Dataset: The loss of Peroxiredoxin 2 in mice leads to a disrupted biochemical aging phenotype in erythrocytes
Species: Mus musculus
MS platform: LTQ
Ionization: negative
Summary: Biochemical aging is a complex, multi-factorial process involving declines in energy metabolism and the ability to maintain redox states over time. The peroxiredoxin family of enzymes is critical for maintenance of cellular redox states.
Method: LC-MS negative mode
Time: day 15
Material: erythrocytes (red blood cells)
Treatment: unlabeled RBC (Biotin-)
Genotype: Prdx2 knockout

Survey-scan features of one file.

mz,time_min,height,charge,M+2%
356.2,4.91,4.7e3,-,-
399.3,4.91,4.7e3,-,-
296.4,4.91,4.4e3,-,-
288.1,4.91,4.0e3,-,-
685.1,4.91,3.9e3,-,-
526.5,4.91,3.5e3,-,-
432.3,4.91,3.4e3,-,-
442.0,4.91,3.4e3,-,-
553.8,4.91,3.1e3,-,-
406.6,4.91,3.0e3,-,-
392.6,4.91,3.0e3,-,-
602.3,4.91,2.9e3,-,-
446.3,4.91,2.8e3,-,-
791.4,4.91,2.7e3,-,-
204.2,4.91,2.6e3,-,-
523.7,4.91,2.4e3,-,-
545.6,4.91,2.3e3,-,-
336.7,4.91,2.2e3,-,-
462.1,4.91,2.1e3,-,-
848.2,4.91,2.0e3,-,-
302.0,4.91,1.8e3,-,-
635.8,4.91,1.7e3,-,-
698.4,4.91,1.6e3,-,-
355.1,4.92,6.2e3,-,-
387.5,4.92,3.9e3,-,-
273.1,4.92,3.8e3,-,-
260.1,4.92,3.7e3,-,-
375.1,4.92,3.7e3,-,-
720.4,4.92,3.3e3,-,-
556.1,4.92,3.1e3,-,-
636.2,4.92,2.7e3,-,-
507.0,4.92,2.3e3,-,-
496.3,4.92,2.2e3,-,-
433.3,4.92,2.1e3,-,-
629.5,4.92,2.1e3,-,-
475.4,4.92,2.0e3,-,-
552.6,4.92,1.8e3,-,-
485.7,4.92,1.8e3,-,-
568.3,4.92,1.8e3,-,-
520.7,4.92,1.6e3,-,-
567.4,4.92,1.5e3,-,-
778.1,4.92,1.4e3,-,-
465.3,4.92,1.4e3,-,-
161.1,4.93,1.4e4,-,-
379.3,4.93,8.9e3,-,-
210.1,4.93,8.4e3,-,-
361.1,4.93,5.2e3,-,-
449.0,4.93,5.1e3,-,-
402.1,4.93,4.6e3,-,-
393.6,4.93,4.5e3,-,-
806.3,4.93,3.9e3,-,-
357.2,4.93,3.8e3,-,-
350.6,4.93,3.5e3,-,-
820.2,4.93,3.5e3,-,-
394.4,4.93,3.2e3,-,-
455.0,4.93,3.1e3,-,-
476.8,4.93,3.0e3,-,-
523.2,4.93,2.8e3,-,-
844.1,4.93,2.6e3,-,-
457.8,4.93,2.6e3,-,-
344.0,4.93,2.4e3,-,-
246.0,4.93,2.4e3,-,-
473.2,4.93,2.3e3,-,-
592.4,4.93,2.3e3,-,-
554.2,4.93,2.2e3,-,-
769.4,4.93,2.2e3,-,-
514.1,4.93,2.0e3,-,-
434.1,4.93,1.9e3,-,-
644.7,4.93,1.8e3,-,-
718.5,4.93,1.8e3,-,-
862.7,4.93,1.8e3,-,-
689.5,4.93,1.7e3,-,-
607.2,4.93,1.7e3,-,-
494.4,4.93,1.5e3,-,-
574.0,4.93,1.3e3,-,-
646.3,4.93,1.3e3,-,-
266.3,4.93,6.7e3,-,-
508.3,4.93,4.0e3,-,-
639.9,4.93,4.0e3,1,-
673.2,4.93,3.8e3,-,-
366.5,4.93,3.8e3,-,-
435.5,4.93,3.6e3,-,-
347.3,4.93,3.1e3,-,-
633.6,4.93,2.8e3,-,-
796.2,4.93,2.8e3,-,-
668.1,4.93,2.8e3,-,-
793.5,4.93,2.7e3,-,-
369.2,4.93,2.6e3,-,-
510.3,4.93,2.6e3,-,-
482.0,4.93,2.2e3,-,-
776.5,4.93,2.1e3,-,-
604.2,4.93,1.7e3,-,-
376.3,4.94,1.1e4,1,-
480.2,4.94,6.1e3,-,-
265.2,4.94,5.9e3,-,-
398.6,4.94,5.2e3,-,-
327.2,4.94,4.8e3,-,-
372.0,4.94,4.0e3,-,-
378.4,4.94,4.0e3,-,-
467.5,4.94,2.3e3,-,-
